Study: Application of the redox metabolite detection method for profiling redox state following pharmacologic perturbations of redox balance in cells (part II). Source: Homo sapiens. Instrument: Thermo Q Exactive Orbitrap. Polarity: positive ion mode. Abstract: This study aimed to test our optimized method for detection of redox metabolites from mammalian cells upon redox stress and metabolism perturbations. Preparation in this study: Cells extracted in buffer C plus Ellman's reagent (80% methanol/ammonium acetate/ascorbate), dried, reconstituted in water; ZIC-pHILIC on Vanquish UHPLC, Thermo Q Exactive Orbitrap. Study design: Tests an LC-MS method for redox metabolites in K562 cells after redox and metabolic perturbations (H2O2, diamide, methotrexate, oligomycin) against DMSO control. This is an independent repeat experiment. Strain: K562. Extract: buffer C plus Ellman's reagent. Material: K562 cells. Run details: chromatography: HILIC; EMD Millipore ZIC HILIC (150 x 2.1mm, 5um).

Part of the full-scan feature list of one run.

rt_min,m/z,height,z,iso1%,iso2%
14.01,828.254,1.4e5,-,-,-
14.01,151.111,1.1e5,-,-,-
14.01,610.182,1.1e5,-,-,-
14.01,195.101,1.0e5,-,-,-
14.04,393.193,6.0e5,-,-,-
14.04,491.171,2.0e5,-,-,-
14.04,433.330,1.9e5,-,-,-
14.04,235.098,1.7e5,-,-,-
14.04,388.201,1.7e5,-,-,-
14.04,358.184,1.5e5,-,-,-
14.04,231.076,1.1e5,-,-,-
14.04,839.389,1.1e5,-,-,-
14.04,73.063,9.9e4,-,-,-
14.04,252.997,9.8e4,-,-,-
14.08,70.065,8.8e5,-,-,-
14.08,175.056,5.2e5,-,-,-
14.08,175.144,3.3e5,-,-,-
14.08,643.299,3.2e5,-,-,-
14.08,546.327,2.7e5,-,-,-
14.08,827.920,2.6e5,-,-,-
14.08,175.096,2.4e5,-,-,-
14.08,279.158,1.7e5,-,-,-
14.08,171.138,1.5e5,-,-,-
14.08,179.106,1.4e5,-,-,-
14.08,589.286,1.3e5,-,-,-
14.08,125.071,1.1e5,-,-,-
14.08,373.217,8.6e4,-,-,-
14.08,894.546,8.5e4,-,-,-
14.11,175.108,9.8e5,-,-,-
14.11,175.130,8.3e5,-,-,-
14.11,779.516,3.9e5,-,-,-
14.11,175.103,3.8e5,3,53,-
14.11,871.562,2.1e5,-,-,-
14.11,183.078,1.2e5,-,-,-
14.11,131.129,1.2e5,-,-,-
14.11,87.079,1.1e5,-,-,-
14.15,719.434,9.5e5,1,28,-
14.15,697.452,9.4e5,1,35,-
14.15,219.108,9.1e5,-,-,-
14.15,714.557,5.6e5,-,-,-
14.15,157.108,5.4e5,-,-,-
14.15,567.306,4.7e5,-,-,-
14.15,710.361,3.9e5,-,-,-
14.15,561.287,3.7e5,-,-,-
14.15,292.197,3.0e5,-,-,-
14.15,741.416,2.7e5,-,-,-
14.15,387.176,2.5e5,-,-,-
14.15,114.102,2.5e5,-,-,-
14.15,893.544,2.4e5,-,-,-
14.15,735.400,2.3e5,-,-,-
14.15,817.409,2.2e5,-,-,-
14.15,795.427,2.2e5,-,-,-
14.15,359.238,2.1e5,-,-,-
14.15,72.081,1.5e5,-,-,-
14.15,74.024,1.5e5,-,-,-
14.15,857.164,1.4e5,-,-,-
14.15,112.087,1.4e5,-,-,-
14.15,239.148,1.0e5,-,-,-
14.19,828.086,2.7e5,-,-,-
14.22,175.133,3.8e5,-,-,-
14.22,177.127,2.6e5,-,-,-
14.22,174.804,2.1e5,-,-,-
14.22,213.066,2.0e5,-,-,-
14.22,228.232,1.8e5,-,-,-
14.22,583.269,1.4e5,-,-,-
14.22,240.142,1.1e5,-,-,-
14.26,175.058,6.2e5,-,-,-
14.26,373.187,1.8e5,-,-,-
14.29,827.919,1.3e5,-,-,-
14.29,180.074,1.0e5,-,-,-
14.29,86.060,7.5e4,-,-,-
14.29,115.086,6.6e4,-,-,-
14.29,120.065,5.8e4,-,-,-
14.33,665.281,2.6e5,-,-,-
14.33,254.092,2.6e5,-,-,-
14.33,175.143,2.4e5,-,-,-
14.33,368.195,1.8e5,-,-,-
14.33,462.146,1.4e5,-,-,-
14.33,191.164,1.2e5,-,-,-
14.33,313.175,9.1e4,-,-,-
14.33,421.334,7.7e4,-,-,-
14.37,219.082,8.1e5,-,-,-
14.37,710.219,2.9e5,-,-,-
14.37,238.114,2.3e5,-,-,-
14.37,198.104,2.3e5,-,-,-
14.37,415.176,1.7e5,-,-,-
14.37,409.158,1.6e5,-,-,-
14.37,119.085,1.4e5,-,-,-
14.37,213.074,1.4e5,-,-,-
14.37,183.078,1.1e5,-,-,-
14.37,339.344,1.1e5,-,-,-
14.37,102.055,8.7e4,-,-,-
14.37,610.182,8.0e4,-,-,-
14.37,100.112,7.4e4,-,-,-
14.37,431.140,7.4e4,-,-,-
14.37,507.135,5.8e4,-,-,-
14.40,621.567,1.4e5,-,-,-
14.40,252.997,9.0e4,-,-,-
14.40,325.143,8.7e4,-,-,-
14.40,330.008,8.2e4,-,-,-
14.40,214.099,7.8e4,-,-,-
14.40,513.153,7.8e4,-,-,-
14.40,172.152,7.4e4,-,-,-
14.40,394.197,6.8e4,-,-,-
14.40,428.035,6.5e4,-,-,-
14.40,90.091,5.8e4,-,-,-
14.40,250.188,5.3e4,-,-,-
14.44,295.077,2.2e5,-,-,-
14.44,203.223,2.1e5,-,-,-
14.44,714.809,1.8e5,-,-,-
14.44,828.086,1.7e5,-,-,-
14.44,252.163,1.6e5,-,-,-
14.44,241.064,1.4e5,-,-,-
14.44,259.075,1.1e5,-,-,-
14.44,237.196,1.1e5,-,-,-
14.44,237.080,1.0e5,-,-,-
14.44,266.966,9.8e4,-,-,-
14.44,215.223,8.9e4,-,-,-
14.44,313.075,8.7e4,-,-,-
14.44,235.047,8.5e4,-,-,-
14.44,128.070,7.2e4,-,-,-
14.44,276.074,6.9e4,-,-,-
14.44,253.058,6.5e4,-,-,-
14.44,311.042,5.6e4,-,-,-
14.44,464.372,5.0e4,-,-,-
14.48,317.059,3.1e5,-,-,-
14.48,226.180,1.4e5,-,-,-
14.48,339.041,1.2e5,-,-,-
14.48,328.011,1.1e5,-,-,-
14.48,333.024,9.4e4,-,-,-
14.48,244.190,9.2e4,-,-,-
14.48,325.046,8.2e4,-,-,-
14.48,220.086,7.1e4,-,-,-
14.48,317.046,7.0e4,-,-,-
14.48,437.018,6.8e4,-,-,-
14.48,172.133,6.6e4,-,-,-
14.48,174.128,6.0e4,-,-,-
14.48,265.179,5.3e4,-,-,-
14.48,150.027,5.0e4,-,-,-
14.48,361.023,4.9e4,-,-,-
14.51,175.127,4.8e5,-,-,-
14.51,710.506,1.0e5,-,-,-
14.51,659.747,9.3e4,-,-,-
14.55,98.984,5.5e4,-,-,-
14.55,74.060,5.3e4,-,-,-
14.55,355.006,4.9e4,-,-,-
14.58,714.641,2.0e5,-,-,-
14.58,621.568,1.5e5,-,-,-
14.58,434.334,4.8e4,-,-,-
14.58,365.206,4.6e4,-,-,-
14.66,714.557,9.3e4,-,-,-
14.66,132.077,5.2e4,-,-,-
14.69,82.014,6.3e4,-,-,-
14.77,175.127,1.4e5,-,-,-
14.80,228.195,1.2e5,-,-,-
14.80,362.984,8.0e4,-,-,-
14.80,177.039,7.9e4,-,-,-
14.80,122.096,6.7e4,-,-,-
14.80,710.506,6.0e4,-,-,-
14.80,212.105,5.2e4,-,-,-
14.80,139.112,5.2e4,-,-,-
14.80,611.183,4.8e4,-,-,-
14.80,209.153,4.6e4,-,-,-
14.84,340.267,2.3e5,-,-,-
14.84,621.443,2.2e5,-,-,-
14.84,172.116,1.4e5,-,-,-
14.84,208.169,1.3e5,-,-,-
14.84,188.176,1.1e5,-,-,-
14.84,203.183,9.8e4,-,-,-
14.84,139.123,8.2e4,-,-,-
14.84,212.084,6.8e4,-,-,-
14.84,238.180,6.7e4,-,-,-
14.84,278.202,6.5e4,-,-,-
14.84,372.065,6.2e4,-,-,-
14.84,84.044,6.1e4,-,-,-
14.84,132.102,5.6e4,-,-,-
14.84,178.122,5.0e4,-,-,-
14.84,448.363,4.9e4,-,-,-
14.88,139.050,7.1e4,-,-,-
14.91,151.112,6.7e4,-,-,-
14.91,177.957,6.5e4,-,-,-
14.91,827.921,6.4e4,-,-,-
14.91,538.163,5.4e4,-,-,-
14.99,262.906,1.1e5,-,-,-
14.99,828.255,5.6e4,-,-,-
15.02,176.923,6.0e4,-,-,-
15.02,779.516,5.6e4,-,-,-
15.10,714.642,1.2e5,-,-,-
15.10,714.476,7.4e4,-,-,-
15.10,145.049,4.6e4,-,-,-
15.17,217.950,9.2e4,-,-,-
15.17,384.966,5.1e4,-,-,-
15.20,136.931,4.8e4,-,-,-
15.24,203.006,9.2e4,-,-,-
15.24,198.905,8.6e4,-,-,-
15.28,828.087,6.4e4,-,-,-
15.31,123.040,1.5e5,-,-,-
15.31,220.925,6.0e4,-,-,-
15.31,168.147,5.8e4,-,-,-
15.31,123.117,4.7e4,-,-,-
15.35,142.948,4.3e5,-,-,-
15.35,212.105,6.1e4,-,-,-
15.35,741.260,6.0e4,-,-,-
15.35,146.171,5.7e4,-,-,-
15.35,222.920,4.8e4,-,-,-
15.39,129.138,1.1e6,-,-,-
15.39,710.219,1.1e5,-,-,-
15.39,125.071,9.6e4,-,-,-
15.39,220.133,9.5e4,-,-,-
15.39,146.980,9.0e4,-,-,-
15.39,139.018,7.9e4,-,-,-
15.39,158.096,7.8e4,-,-,-
15.39,709.646,7.4e4,-,-,-
15.39,146.159,6.5e4,-,-,-
15.39,714.892,6.5e4,-,-,-
15.39,238.898,6.4e4,-,-,-
15.39,251.185,6.1e4,-,-,-
15.39,239.932,5.9e4,-,-,-
15.39,86.060,5.3e4,-,-,-
15.39,284.888,5.2e4,-,-,-
15.39,372.065,5.0e4,-,-,-
15.39,448.362,4.7e4,-,-,-
15.39,383.217,4.6e4,-,-,-
15.46,714.975,5.1e4,-,-,-
15.50,621.191,1.4e5,-,-,-
15.50,714.809,8.1e4,-,-,-
15.53,218.984,1.0e5,-,-,-
15.53,714.642,6.5e4,-,-,-
15.53,120.055,5.5e4,-,-,-
15.53,212.105,5.1e4,-,-,-
15.57,430.000,1.1e5,-,-,-
15.61,223.063,4.9e4,-,-,-
15.61,177.091,4.7e4,-,-,-
15.68,710.362,8.8e4,-,-,-
15.68,178.122,4.8e4,-,-,-
15.75,241.154,1.2e5,-,-,-
15.75,180.086,5.6e4,-,-,-
15.75,212.105,5.4e4,-,-,-
15.79,339.263,1.0e6,-,-,-
15.79,284.196,3.3e5,1,17,-
15.79,383.399,1.2e5,1,23,-
15.79,428.275,8.6e4,-,-,-
15.79,367.005,6.6e4,-,-,-
15.83,194.117,1.4e5,-,-,-
15.83,621.192,7.3e4,-,-,-
15.83,212.084,5.2e4,-,-,-
15.83,146.159,5.0e4,-,-,-
15.86,149.060,4.6e4,-,-,-
16.01,714.808,6.2e4,-,-,-
16.15,201.972,5.3e4,-,-,-
16.15,621.693,4.8e4,-,-,-
16.19,828.254,6.0e4,-,-,-
16.19,212.104,5.0e4,-,-,-
16.26,367.181,6.9e4,-,-,-
16.26,714.641,5.3e4,-,-,-
16.41,146.159,4.8e4,-,-,-
16.45,125.096,4.6e4,-,-,-
16.48,129.138,1.0e6,-,-,-
16.48,621.317,1.0e5,-,-,-
16.48,138.102,5.8e4,-,-,-
16.48,212.105,5.8e4,-,-,-
16.48,146.171,5.6e4,-,-,-
16.48,352.259,5.0e4,-,-,-
16.52,159.168,7.9e4,-,-,-
16.52,621.568,7.7e4,-,-,-
16.52,374.903,5.5e4,-,-,-
16.52,270.148,5.3e4,-,-,-
16.52,828.086,4.9e4,3,102,-
16.56,212.084,4.7e4,-,-,-
16.63,710.219,1.1e5,-,-,-
16.63,146.159,5.4e4,-,-,-
16.63,714.641,5.2e4,-,-,-
16.66,621.192,6.6e4,-,-,-
16.66,212.105,5.7e4,-,-,-
16.74,146.171,5.6e4,-,-,-
16.81,710.363,7.5e4,-,-,-
16.81,297.959,7.1e4,-,-,-
16.85,158.165,8.4e5,-,-,-
16.85,212.084,5.3e4,-,-,-
16.85,257.967,4.7e4,-,-,-
16.85,684.200,4.6e4,-,-,-
17.10,273.959,7.0e4,-,-,-
17.10,167.107,5.1e4,-,-,-
17.10,383.217,4.7e4,-,-,-
17.14,197.017,8.8e4,-,-,-
17.14,146.159,5.5e4,-,-,-
17.14,250.188,5.5e4,-,-,-
17.18,96.957,6.4e4,-,-,-
17.18,257.152,5.8e4,-,-,-
17.18,146.171,5.6e4,-,-,-
17.25,146.160,4.9e4,-,-,-
17.29,414.005,6.8e4,-,-,-
17.29,212.105,6.0e4,-,-,-
17.32,179.990,5.8e4,-,-,-
17.32,621.568,5.5e4,-,-,-
17.36,709.790,1.4e5,-,-,-
17.36,154.086,6.0e4,-,-,-
17.39,233.967,5.2e4,-,-,-
17.39,102.013,5.1e4,-,-,-
17.43,119.085,1.3e5,-,-,-
17.43,458.688,1.1e5,2,44,-
17.43,132.065,7.6e4,-,-,-
17.43,219.982,6.9e4,-,-,-
17.47,621.317,8.6e4,-,-,-
17.47,155.106,6.6e4,-,-,-
17.47,164.067,5.2e4,-,-,-
17.50,621.191,7.8e4,-,-,-
17.58,149.117,5.2e4,-,-,-
17.69,212.105,4.9e4,-,-,-
17.72,198.001,8.4e4,-,-,-
17.72,621.317,6.9e4,-,-,-
17.76,159.117,1.1e5,-,-,-
17.76,274.944,6.0e4,-,-,-
17.76,146.159,6.0e4,-,-,-
17.83,120.023,6.6e4,-,-,-
17.83,172.097,4.6e4,-,-,-
17.87,212.104,5.0e4,-,-,-
17.91,146.171,6.0e4,-,-,-
17.94,166.086,4.7e4,-,-,-
18.02,124.087,5.5e5,-,-,-
18.02,130.050,4.7e5,-,-,-
18.02,179.106,1.3e5,-,-,-
18.02,146.159,6.0e4,-,-,-
18.02,90.091,4.9e4,-,-,-
18.05,143.039,2.3e5,-,-,-
18.05,621.442,7.0e4,-,-,-
18.05,621.566,5.9e4,-,-,-
18.09,128.953,1.0e6,-,-,-
18.09,235.169,8.1e4,-,-,-
18.12,296.925,1.2e5,-,-,-
18.16,119.085,1.2e5,-,-,-
18.16,304.247,7.7e4,-,-,-
18.16,125.036,5.6e4,-,-,-
18.20,709.789,6.8e4,-,-,-
18.20,212.086,5.1e4,-,-,-
18.23,126.055,1.4e5,-,-,-
18.23,193.143,4.9e4,-,-,-
18.27,152.047,8.3e5,-,-,-
18.27,154.044,2.8e5,-,-,-
18.27,162.929,1.6e5,-,-,-
18.27,146.159,8.1e4,-,-,-
18.27,710.076,7.8e4,-,-,-
18.27,169.133,7.5e4,-,-,-
18.27,169.122,6.8e4,-,-,-
18.27,212.084,6.6e4,-,-,-
18.27,166.107,6.0e4,-,-,-
18.27,212.105,5.9e4,-,-,-
18.27,260.880,5.3e4,-,-,-
18.27,145.049,5.2e4,-,-,-
18.27,148.060,5.2e4,-,-,-
18.27,150.026,4.9e4,-,-,-
18.31,113.107,5.0e4,-,-,-
18.31,123.117,4.9e4,-,-,-
18.38,710.362,5.8e4,-,-,-
18.38,119.039,5.2e4,-,-,-
18.42,181.939,8.3e4,-,-,-
18.45,218.948,1.3e5,-,-,-
18.49,144.927,8.8e4,-,-,-
18.49,362.897,6.0e4,-,-,-
18.53,164.930,3.2e5,-,-,-
18.53,202.921,2.8e5,-,-,-
18.53,140.971,2.4e5,-,-,-
18.53,186.912,2.2e5,-,-,-
18.53,186.944,1.3e5,-,-,-
18.53,136.950,9.2e4,-,-,-
18.56,226.904,2.3e5,-,-,-
18.56,308.885,2.0e5,-,-,-
18.56,180.964,1.9e5,-,-,-
18.56,268.893,1.9e5,-,-,-
18.56,374.857,1.4e5,-,-,-
18.56,414.849,1.2e5,-,-,-
18.56,226.936,1.1e5,-,-,-
18.56,292.908,9.3e4,-,-,-
18.56,206.943,8.4e4,-,-,-
18.56,312.907,6.5e4,-,-,-
18.56,378.904,6.0e4,-,-,-
18.56,242.914,5.9e4,-,-,-
18.56,306.902,5.2e4,-,-,-
18.56,358.879,4.8e4,-,-,-
18.56,464.844,4.6e4,-,-,-
18.60,266.896,1.6e5,-,-,-
18.60,286.928,1.3e5,-,-,-
18.60,546.793,9.0e4,-,-,-
18.60,378.878,8.8e4,-,-,-
18.60,332.868,8.2e4,-,-,-
18.60,484.843,7.7e4,-,-,-
18.60,482.823,6.8e4,-,-,-
18.60,586.785,6.5e4,-,-,-
18.60,480.821,6.5e4,-,-,-
18.60,444.850,5.9e4,-,-,-
18.60,398.839,5.6e4,-,-,-
18.60,352.899,5.0e4,-,-,-
18.60,398.872,4.7e4,-,-,-
18.64,147.162,1.3e5,-,-,-
18.64,146.159,8.9e4,-,-,-
18.64,146.171,7.2e4,-,-,-
18.64,652.757,6.8e4,-,-,-
18.64,531.815,5.7e4,-,-,-
18.67,147.168,9.6e5,-,-,-
18.67,124.087,4.9e5,-,-,-
